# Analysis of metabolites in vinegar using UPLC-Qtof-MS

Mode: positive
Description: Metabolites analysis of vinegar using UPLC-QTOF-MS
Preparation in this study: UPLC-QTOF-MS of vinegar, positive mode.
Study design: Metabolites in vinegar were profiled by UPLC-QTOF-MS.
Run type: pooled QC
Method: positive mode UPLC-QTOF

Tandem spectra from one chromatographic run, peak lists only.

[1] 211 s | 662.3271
ProductMz | 662.337 | 542.275 | 644.306 | 626.321 | 500.258 | 626.299 | 644.340 | 542.309 | 500.287 | 626.272 | 136.059 | 439.210 | 457.226 | 308.054
Abund | 100 | 35 | 25 | 23 | 22 | 17 | 15 | 13 | 10 | 9 | 7 | 6 | 5 | 4

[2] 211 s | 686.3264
ProductMz | 431.088 | 566.277 | 355.077 | 668.326 | 662.344 | 429.091 | 650.312 | 356.060 | 500.256 | 357.082 | 308.050 | 686.322 | 626.307 | 221.085
Abund | 100 | 98 | 59 | 58 | 57 | 57 | 52 | 27 | 20 | 17 | 16 | 14 | 13 | 13

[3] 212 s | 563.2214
ProductMz | 175.088 | 123.081 | 185.069 | 173.070 | 545.217 | 124.083 | 161.070 | 263.088 | 163.084
Abund | 100 | 70 | 69 | 66 | 59 | 49 | 48 | 20 | 16

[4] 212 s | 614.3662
ProductMz | 452.324 | 359.063 | 385.360 | 563.218 | 385.347 | 530.343 | 358.073 | 179.174 | 578.358 | 357.081 | 355.074 | 223.083
Abund | 100 | 49 | 42 | 30 | 22 | 20 | 11 | 8 | 7 | 5 | 5 | 4

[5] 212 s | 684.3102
ProductMz | 429.089 | 341.309 | 355.069 | 564.274 | 341.020 | 684.309 | 524.321 | 560.327 | 590.357 | 482.324 | 608.344 | 221.087 | 281.058 | 506.315
Abund | 100 | 85 | 37 | 34 | 26 | 23 | 20 | 19 | 19 | 16 | 9 | 7 | 7 | 6

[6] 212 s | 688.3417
ProductMz | 684.204 | 385.275 | 568.288 | 431.078 | 568.311 | 688.333 | 684.236 | 429.089 | 341.014 | 133.089 | 526.301 | 326.054 | 221.090
Abund | 100 | 89 | 74 | 41 | 41 | 37 | 37 | 35 | 21 | 16 | 13 | 10 | 4

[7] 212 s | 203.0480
ProductMz | 100.020 | 140.106 | 58.995 | 116.016 | 82.997 | 86.990 | 111.005 | 112.075 | 186.074 | 100.073 | 132.084 | 101.009 | 57.985 | 97.094
Abund | 100 | 61 | 47 | 36 | 25 | 23 | 21 | 9 | 8 | 8 | 7 | 6 | 5 | 4

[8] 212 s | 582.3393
ProductMz | 174.036 | 546.370 | 172.096 | 440.897 | 174.047 | 152.076 | 170.081 | 97.029
Abund | 100 | 35 | 27 | 21 | 13 | 12 | 7 | 5

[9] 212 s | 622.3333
ProductMz | 337.277 | 586.314 | 502.290 | 556.317 | 438.294 | 564.338 | 516.306 | 460.289 | 538.328 | 417.247 | 188.093 | 568.311 | 420.286 | 478.311
Abund | 100 | 68 | 66 | 59 | 52 | 52 | 44 | 23 | 18 | 16 | 15 | 15 | 13 | 10

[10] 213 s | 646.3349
ProductMz | 556.306 | 337.275 | 604.341 | 478.303 | 343.312 | 361.273 | 341.295 | 520.295 | 586.310 | 640.337 | 610.328 | 622.349 | 538.282 | 562.317
Abund | 100 | 68 | 38 | 29 | 28 | 27 | 26 | 23 | 19 | 17 | 16 | 14 | 13 | 11

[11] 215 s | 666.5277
ProductMz | 546.314 | 504.309 | 363.281 | 567.440 | 630.354 | 648.349 | 666.536 | 363.298 | 585.467 | 630.333 | 582.330 | 174.038 | 612.339 | 631.382
Abund | 100 | 66 | 59 | 56 | 56 | 47 | 46 | 44 | 41 | 41 | 39 | 38 | 29 | 26

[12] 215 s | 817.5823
ProductMz | 373.273 | 355.269 | 184.075 | 546.329 | 781.577 | 666.351 | 504.307 | 391.281 | 799.566 | 630.327 | 630.339 | 612.355 | 817.576 | 666.440
Abund | 100 | 77 | 42 | 42 | 29 | 29 | 28 | 22 | 21 | 19 | 15 | 15 | 13 | 11

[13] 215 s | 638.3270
ProductMz | 567.442 | 335.258 | 585.468 | 518.275 | 549.426 | 337.273 | 602.309 | 567.415 | 518.292 | 585.445 | 263.195 | 326.072 | 531.429 | 602.333
Abund | 100 | 41 | 23 | 21 | 21 | 17 | 17 | 16 | 16 | 13 | 13 | 12 | 10 | 9

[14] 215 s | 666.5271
ProductMz | 546.312 | 630.338 | 504.308 | 582.300 | 363.287 | 626.311 | 648.355 | 542.287 | 612.330 | 567.453 | 457.221 | 546.349 | 461.260 | 486.297
Abund | 100 | 87 | 50 | 36 | 34 | 32 | 32 | 29 | 21 | 17 | 14 | 12 | 12 | 11

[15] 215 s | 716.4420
ProductMz | 716.450 | 657.378 | 431.273 | 389.303 | 692.443 | 432.282 | 608.329 | 656.357 | 184.070 | 133.081
Abund | 100 | 30 | 15 | 13 | 10 | 9 | 6 | 3 | 3 | 2

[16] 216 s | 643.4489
ProductMz | 337.274 | 643.457 | 340.294 | 481.309 | 339.286 | 478.295 | 559.323 | 541.311 | 556.304 | 571.332 | 523.322 | 625.357 | 607.347 | 622.349
Abund | 100 | 98 | 69 | 28 | 22 | 17 | 16 | 14 | 14 | 13 | 12 | 11 | 11 | 10

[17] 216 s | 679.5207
ProductMz | 643.453 | 559.253 | 559.316 | 523.331 | 340.306 | 589.332 | 59.059 | 661.300 | 607.357 | 184.074 | 340.283 | 481.295 | 185.072 | 559.340
Abund | 100 | 52 | 41 | 35 | 34 | 32 | 29 | 28 | 27 | 27 | 26 | 19 | 18 | 13

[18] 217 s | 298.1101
ProductMz | 282.051 | 266.031 | 166.071 | 149.041 | 127.095 | 74.045 | 249.992 | 73.048 | 85.075
Abund | 100 | 52 | 36 | 12 | 11 | 11 | 8 | 6 | 5

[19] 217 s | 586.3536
ProductMz | 515.296 | 514.410 | 497.290 | 515.320 | 533.336 | 533.314 | 586.359 | 551.325 | 159.031 | 89.060
Abund | 100 | 67 | 33 | 29 | 23 | 20 | 19 | 14 | 12 | 6

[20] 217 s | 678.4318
ProductMz | 502.296 | 628.320 | 361.273 | 610.312 | 580.305 | 544.311 | 558.251 | 646.338 | 184.070 | 544.292 | 526.297 | 592.299 | 562.286 | 484.281
Abund | 100 | 96 | 90 | 71 | 67 | 42 | 41 | 35 | 27 | 26 | 20 | 17 | 15 | 14

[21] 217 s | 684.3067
ProductMz | 429.088 | 355.067 | 564.260 | 666.301 | 564.280 | 341.021 | 678.447 | 678.390 | 207.032 | 558.236 | 221.087 | 445.129 | 666.259 | 684.304
Abund | 100 | 39 | 33 | 25 | 24 | 24 | 15 | 13 | 13 | 12 | 11 | 8 | 8 | 5

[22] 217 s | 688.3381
ProductMz | 568.296 | 688.338 | 652.330 | 526.299 | 684.191 | 670.338 | 280.090 | 429.098 | 361.040 | 550.300 | 483.255
Abund | 100 | 47 | 11 | 11 | 9 | 8 | 4 | 4 | 4 | 3 | 3

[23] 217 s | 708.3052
ProductMz | 708.307 | 588.274 | 663.455 | 588.250 | 688.357 | 568.289 | 568.316 | 688.319 | 652.310 | 607.409 | 46.064 | 184.069 | 568.351
Abund | 100 | 76 | 58 | 35 | 32 | 26 | 17 | 16 | 9 | 6 | 3 | 3 | 3

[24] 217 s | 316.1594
ProductMz | 85.027 | 283.051 | 126.066 | 280.153 | 221.077 | 267.019 | 91.053 | 59.058 | 144.099 | 60.079 | 209.027 | 282.047
Abund | 100 | 63 | 35 | 15 | 15 | 14 | 9 | 8 | 7 | 4 | 4 | 3

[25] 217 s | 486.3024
ProductMz | 257.227 | 400.302 | 275.238 | 382.284 | 175.150 | 121.100 | 295.235
Abund | 100 | 40 | 13 | 6 | 5 | 4 | 4

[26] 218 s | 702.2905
ProductMz | 582.254 | 479.191 | 582.226 | 643.347 | 684.296 | 672.148 | 666.247 | 443.344
Abund | 100 | 21 | 13 | 9 | 7 | 7 | 4 | 4

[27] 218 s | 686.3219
ProductMz | 566.284 | 686.328 | 650.315 | 668.344 | 562.274 | 431.085 | 650.294 | 343.012 | 357.065 | 668.329 | 463.223 | 481.234 | 524.280 | 429.083
Abund | 100 | 39 | 28 | 16 | 15 | 13 | 11 | 9 | 8 | 8 | 8 | 7 | 6 | 5

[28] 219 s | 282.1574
ProductMz | 85.027 | 266.020 | 87.032 | 86.033 | 282.156 | 207.039 | 137.080 | 226.145 | 210.054 | 99.049 | 99.078 | 91.053 | 134.099
Abund | 100 | 74 | 62 | 49 | 32 | 25 | 21 | 16 | 15 | 14 | 7 | 7 | 4

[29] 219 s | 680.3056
ProductMz | 560.269 | 644.296 | 184.071 | 663.452 | 558.334 | 327.294 | 518.229 | 607.424 | 475.231 | 663.427 | 644.255 | 518.261 | 510.335
Abund | 100 | 24 | 10 | 8 | 7 | 6 | 5 | 5 | 4 | 4 | 3 | 3 | 3

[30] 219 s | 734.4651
ProductMz | 707.462 | 560.257 | 734.472 | 663.494 | 486.296 | 707.505 | 399.256 | 644.285 | 680.447 | 716.401 | 399.280 | 680.357 | 546.326 | 680.480
Abund | 100 | 81 | 49 | 42 | 30 | 24 | 20 | 18 | 16 | 14 | 14 | 14 | 13 | 9

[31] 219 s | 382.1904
ProductMz | 182.081 | 46.064 | 154.079 | 137.056 | 302.107 | 100.075 | 101.058
Abund | 100 | 19 | 11 | 10 | 8 | 7 | 4

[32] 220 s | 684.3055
ProductMz | 564.272 | 684.312 | 339.287 | 429.093 | 558.323 | 480.309 | 588.327 | 355.075 | 522.310 | 462.295 | 606.336 | 341.021 | 461.213 | 624.372
Abund | 100 | 62 | 46 | 42 | 31 | 30 | 25 | 21 | 11 | 10 | 10 | 8 | 8 | 6

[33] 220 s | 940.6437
ProductMz | 564.272 | 341.019 | 684.186 | 684.323 | 684.302 | 429.085 | 429.105 | 684.227 | 684.488 | 184.072 | 564.289 | 461.210 | 355.076
Abund | 100 | 48 | 44 | 39 | 29 | 27 | 27 | 24 | 24 | 24 | 18 | 16 | 14

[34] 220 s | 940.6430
ProductMz | 940.652 | 666.433 | 184.072 | 666.352 | 669.671 | 630.346
Abund | 100 | 34 | 15 | 6 | 4 | 4

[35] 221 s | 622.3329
ProductMz | 337.277 | 586.314 | 556.304 | 478.293 | 538.304 | 460.273 | 170.078 | 526.295 | 152.070 | 568.309 | 140.069 | 294.081 | 568.328 | 556.322
Abund | 100 | 20 | 19 | 11 | 10 | 9 | 7 | 6 | 5 | 5 | 5 | 4 | 4 | 4

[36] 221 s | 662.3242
ProductMz | 542.288 | 626.311 | 337.276 | 662.331 | 478.296 | 556.305 | 644.326 | 604.327 | 586.313 | 500.271 | 457.235 | 520.306 | 460.286 | 538.289
Abund | 100 | 69 | 44 | 42 | 28 | 25 | 23 | 22 | 17 | 12 | 12 | 12 | 11 | 7

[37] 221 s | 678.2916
ProductMz | 558.254 | 542.286 | 626.307 | 662.325 | 642.285 | 660.290 | 678.282 | 500.269 | 516.245 | 644.344 | 644.302 | 457.230 | 439.205 | 455.190
Abund | 100 | 41 | 28 | 22 | 15 | 10 | 9 | 8 | 7 | 6 | 6 | 5 | 4 | 3

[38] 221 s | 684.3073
ProductMz | 564.272 | 684.311 | 429.092 | 558.249 | 355.072 | 341.028 | 558.282 | 461.214 | 400.993 | 221.083 | 272.208 | 295.109 | 489.067 | 281.054
Abund | 100 | 70 | 63 | 21 | 12 | 8 | 7 | 7 | 6 | 6 | 6 | 6 | 5 | 4

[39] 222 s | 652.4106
ProductMz | 184.074 | 518.288 | 441.343 | 335.257 | 554.291 | 602.304 | 584.300 | 500.279 | 458.268 | 423.339 | 335.275 | 536.278 | 476.283 | 423.327
Abund | 100 | 97 | 86 | 70 | 47 | 42 | 41 | 32 | 30 | 26 | 21 | 20 | 19 | 18

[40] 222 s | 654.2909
ProductMz | 534.255 | 652.443 | 618.283 | 492.243 | 443.367 | 184.073 | 652.389
Abund | 100 | 24 | 23 | 17 | 7 | 4 | 4

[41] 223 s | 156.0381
ProductMz | 118.066 | 119.074 | 91.054 | 117.057 | 104.052 | 92.060 | 114.068 | 110.071 | 68.051
Abund | 100 | 82 | 44 | 12 | 8 | 7 | 6 | 5 | 4

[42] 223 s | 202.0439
ProductMz | 156.039 | 119.072 | 118.065 | 91.054
Abund | 100 | 59 | 49 | 9

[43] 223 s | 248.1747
ProductMz | 156.039 | 119.071 | 118.065 | 85.027 | 128.072 | 87.033 | 139.015 | 91.054 | 86.059 | 86.030
Abund | 100 | 42 | 40 | 17 | 8 | 7 | 5 | 5 | 4 | 4

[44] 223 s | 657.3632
ProductMz | 657.356 | 418.360 | 481.349
Abund | 100 | 12 | 10

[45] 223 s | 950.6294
ProductMz | 950.624 | 756.576 | 830.327 | 756.548 | 184.069
Abund | 100 | 38 | 18 | 17 | 4

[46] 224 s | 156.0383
ProductMz | 118.066 | 119.074 | 91.054 | 156.042 | 102.048 | 93.060 | 104.047 | 127.013
Abund | 100 | 81 | 60 | 9 | 7 | 4 | 3 | 3

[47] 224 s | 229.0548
ProductMz | 183.093 | 156.038 | 142.067 | 118.064 | 119.072 | 130.049 | 183.050 | 154.040 | 109.040 | 115.053 | 123.058 | 85.027 | 70.063
Abund | 100 | 30 | 12 | 11 | 10 | 10 | 10 | 8 | 5 | 4 | 4 | 4 | 4

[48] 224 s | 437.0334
ProductMz | 237.996 | 419.032 | 255.999 | 210.002 | 74.931 | 107.084 | 191.987 | 85.097 | 191.101
Abund | 100 | 24 | 17 | 15 | 8 | 8 | 6 | 4 | 4

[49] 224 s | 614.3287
ProductMz | 311.261 | 562.203 | 494.305 | 531.162 | 530.293 | 452.295 | 596.303 | 524.271 | 357.079 | 355.125 | 324.093 | 500.264 | 342.108 | 562.164
Abund | 100 | 47 | 37 | 37 | 34 | 23 | 19 | 18 | 17 | 14 | 14 | 12 | 11 | 11

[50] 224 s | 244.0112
ProductMz | 154.042 | 119.073 | 118.065 | 91.053 | 117.056
Abund | 100 | 63 | 53 | 7 | 3

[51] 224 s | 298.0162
ProductMz | 282.055 | 266.020 | 154.038 | 208.027 | 249.981 | 191.988 | 74.928 | 238.003 | 284.030 | 280.217 | 56.962 | 225.113 | 265.028 | 81.994
Abund | 100 | 90 | 27 | 24 | 22 | 21 | 16 | 14 | 9 | 9 | 8 | 8 | 6 | 5

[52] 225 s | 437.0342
ProductMz | 237.996 | 437.040 | 184.076 | 316.981 | 256.013 | 191.989 | 412.201 | 341.240 | 74.931 | 155.016
Abund | 100 | 62 | 39 | 12 | 11 | 9 | 9 | 8 | 6 | 6

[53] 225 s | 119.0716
ProductMz | 91.054 | 104.052 | 117.058 | 92.055 | 65.038
Abund | 100 | 89 | 57 | 50 | 14

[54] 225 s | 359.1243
ProductMz | 359.124 | 239.096 | 341.112 | 222.072 | 127.097
Abund | 100 | 20 | 17 | 11 | 4

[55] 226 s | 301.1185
ProductMz | 85.027 | 84.080 | 144.100 | 246.145 | 150.972 | 246.171 | 60.082 | 154.092
Abund | 100 | 21 | 10 | 8 | 6 | 5 | 4 | 3

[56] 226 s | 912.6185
ProductMz | 912.628 | 184.073 | 200.033
Abund | 100 | 12 | 1

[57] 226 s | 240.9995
ProductMz | 98.975 | 208.031 | 154.042 | 67.052
Abund | 100 | 20 | 17 | 6

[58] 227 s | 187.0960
ProductMz | 81.044 | 88.025 | 57.048 | 85.997 | 142.083 | 141.119 | 97.041 | 82.065 | 172.066 | 96.084 | 84.081 | 86.094
Abund | 100 | 30 | 13 | 13 | 12 | 12 | 10 | 9 | 9 | 7 | 6 | 5

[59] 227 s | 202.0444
ProductMz | 156.039 | 119.072 | 118.064 | 91.053
Abund | 100 | 55 | 46 | 10

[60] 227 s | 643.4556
ProductMz | 643.456 | 486.394 | 486.367 | 486.345
Abund | 100 | 11 | 11 | 2

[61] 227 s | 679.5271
ProductMz | 643.466 | 643.448 | 635.373 | 59.058 | 42.032
Abund | 100 | 64 | 36 | 18 | 3

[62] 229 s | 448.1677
ProductMz | 127.097 | 205.082 | 112.051 | 110.065 | 149.022 | 85.076 | 187.072 | 95.026 | 156.021
Abund | 100 | 73 | 32 | 13 | 11 | 8 | 6 | 6 | 6

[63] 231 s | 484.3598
ProductMz | 484.363 | 455.175 | 287.229 | 112.046 | 305.263 | 305.246 | 135.112
Abund | 100 | 12 | 11 | 7 | 6 | 2 | 1

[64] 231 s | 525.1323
ProductMz | 282.047 | 484.381 | 184.068 | 484.352
Abund | 100 | 27 | 10 | 3

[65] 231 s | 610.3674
ProductMz | 355.070 | 184.072 | 221.082 | 400.979 | 281.052 | 371.101 | 267.000 | 415.039 | 202.048
Abund | 100 | 34 | 28 | 21 | 18 | 10 | 6 | 6 | 4

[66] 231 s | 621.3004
ProductMz | 621.300 | 361.266 | 441.240 | 269.227 | 355.078 | 184.072 | 357.146 | 287.241 | 361.281 | 308.139 | 155.011 | 203.180 | 272.208 | 147.077
Abund | 100 | 25 | 13 | 12 | 11 | 10 | 8 | 6 | 6 | 5 | 5 | 3 | 2 | 1

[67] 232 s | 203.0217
ProductMz | 157.040 | 119.067 | 120.076 | 111.001 | 101.005 | 82.999 | 81.044 | 156.039 | 130.063 | 70.066 | 100.024 | 143.089 | 58.992 | 156.045
Abund | 100 | 38 | 37 | 24 | 24 | 16 | 14 | 12 | 10 | 9 | 9 | 8 | 7 | 5

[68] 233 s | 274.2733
ProductMz | 215.081 | 169.073 | 197.070 | 186.105 | 171.093 | 113.010 | 159.095 | 187.083 | 88.073
Abund | 100 | 24 | 23 | 14 | 13 | 8 | 8 | 7 | 4

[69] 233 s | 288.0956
ProductMz | 112.049 | 242.090 | 242.102 | 225.070 | 226.105 | 163.079 | 159.024 | 208.103 | 197.072
Abund | 100 | 53 | 21 | 20 | 18 | 10 | 10 | 6 | 6

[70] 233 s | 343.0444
ProductMz | 283.026 | 178.976 | 239.000 | 208.993 | 211.090 | 99.088 | 223.106 | 195.982 | 195.995 | 168.976 | 98.974
Abund | 100 | 69 | 61 | 29 | 23 | 16 | 12 | 11 | 6 | 5 | 4

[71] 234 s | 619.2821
ProductMz | 619.291 | 337.275 | 283.013 | 439.227 | 561.280 | 457.245 | 579.282 | 377.275
Abund | 100 | 47 | 16 | 12 | 6 | 5 | 4 | 3

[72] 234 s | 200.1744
ProductMz | 154.041 | 119.072 | 118.064 | 98.974 | 91.052
Abund | 100 | 66 | 62 | 18 | 12

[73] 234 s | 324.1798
ProductMz | 279.097 | 288.133 | 282.108 | 85.027 | 145.070 | 201.047 | 46.064 | 81.066 | 78.993
Abund | 100 | 15 | 15 | 15 | 14 | 13 | 7 | 6 | 4

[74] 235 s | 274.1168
ProductMz | 215.082 | 197.071 | 169.076 | 159.094 | 171.091 | 186.097 | 232.102 | 123.002 | 187.090
Abund | 100 | 31 | 11 | 9 | 5 | 5 | 4 | 3 | 3

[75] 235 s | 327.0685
ProductMz | 98.982 | 267.047 | 195.100 | 194.106 | 181.017 | 249.037
Abund | 100 | 17 | 13 | 9 | 5 | 4

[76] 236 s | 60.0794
ProductMz | 44.049 | 43.017 | 42.032 | 43.028
Abund | 100 | 42 | 10 | 7

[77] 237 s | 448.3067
ProductMz | 412.292 | 337.254 | 319.245 | 227.142 | 213.161 | 158.081 | 295.238 | 227.180 | 250.144 | 199.149 | 231.175 | 149.028 | 413.280 | 85.101
Abund | 100 | 50 | 29 | 15 | 10 | 8 | 7 | 5 | 5 | 5 | 5 | 5 | 5 | 5

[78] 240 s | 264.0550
ProductMz | 204.030 | 120.083 | 176.042 | 67.980 | 223.014 | 147.011 | 85.029 | 160.046 | 130.061 | 186.028 | 174.023 | 101.006 | 98.974 | 56.961
Abund | 100 | 92 | 68 | 67 | 64 | 52 | 40 | 27 | 25 | 22 | 21 | 16 | 13 | 12

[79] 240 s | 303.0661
ProductMz | 243.046 | 156.011 | 98.973 | 229.033 | 132.082 | 195.027 | 186.022 | 184.008 | 67.980 | 103.049 | 170.025
Abund | 100 | 44 | 22 | 18 | 13 | 13 | 10 | 9 | 6 | 5 | 3

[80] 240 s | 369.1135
ProductMz | 204.035 | 351.110 | 147.013 | 67.981 | 160.040 | 309.077 | 222.056 | 56.962 | 186.021 | 176.040
Abund | 100 | 24 | 16 | 13 | 12 | 9 | 8 | 5 | 5 | 4

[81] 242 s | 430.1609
ProductMz | 430.162 | 256.062 | 192.067 | 135.109 | 370.126 | 159.113
Abund | 100 | 25 | 13 | 11 | 7 | 5

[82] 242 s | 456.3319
ProductMz | 456.331 | 277.214 | 430.177 | 352.040 | 121.101 | 85.028 | 295.223 | 144.098 | 430.099 | 188.052 | 85.022 | 335.123
Abund | 100 | 18 | 15 | 13 | 7 | 7 | 7 | 5 | 4 | 4 | 2 | 2

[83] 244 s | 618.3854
ProductMz | 618.390 | 456.333 | 456.353 | 427.042 | 379.249 | 367.285 | 361.233 | 277.206 | 85.026
Abund | 100 | 26 | 20 | 11 | 8 | 7 | 5 | 2 | 1

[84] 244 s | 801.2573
ProductMz | 801.254 | 618.379 | 783.249 | 618.399 | 618.435 | 783.276
Abund | 100 | 33 | 24 | 11 | 8 | 6

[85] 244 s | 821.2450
ProductMz | 821.248 | 801.270 | 804.287
Abund | 100 | 32 | 8

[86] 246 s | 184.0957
ProductMz | 82.997 | 111.002 | 101.008 | 143.030 | 134.070 | 138.091 | 110.094 | 111.014 | 126.087 | 119.017 | 125.014 | 82.063
Abund | 100 | 38 | 31 | 13 | 11 | 9 | 8 | 6 | 6 | 5 | 4 | 3

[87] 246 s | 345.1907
ProductMz | 285.164 | 214.092 | 267.161 | 197.066 | 239.162 | 154.067 | 268.142 | 86.095 | 168.086 | 232.098 | 206.136 | 239.146
Abund | 100 | 87 | 27 | 20 | 17 | 10 | 10 | 9 | 8 | 6 | 6 | 3

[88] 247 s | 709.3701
ProductMz | 684.470 | 709.369 | 508.447
Abund | 100 | 46 | 11

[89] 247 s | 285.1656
ProductMz | 153.056 | 152.057 | 154.070 | 135.032 | 86.095 | 112.006 | 110.081
Abund | 100 | 70 | 19 | 12 | 8 | 5 | 3

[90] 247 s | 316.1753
ProductMz | 283.050 | 174.037 | 267.017 | 316.179 | 211.095 | 301.057 | 85.028 | 239.095 | 109.066 | 155.067 | 144.105 | 209.027 | 112.009 | 137.064
Abund | 100 | 34 | 22 | 18 | 18 | 15 | 13 | 10 | 7 | 5 | 5 | 5 | 3 | 3

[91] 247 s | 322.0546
ProductMz | 130.096 | 112.085 | 283.046 | 70.064 | 283.063 | 190.019 | 136.063
Abund | 100 | 50 | 41 | 29 | 24 | 10 | 6
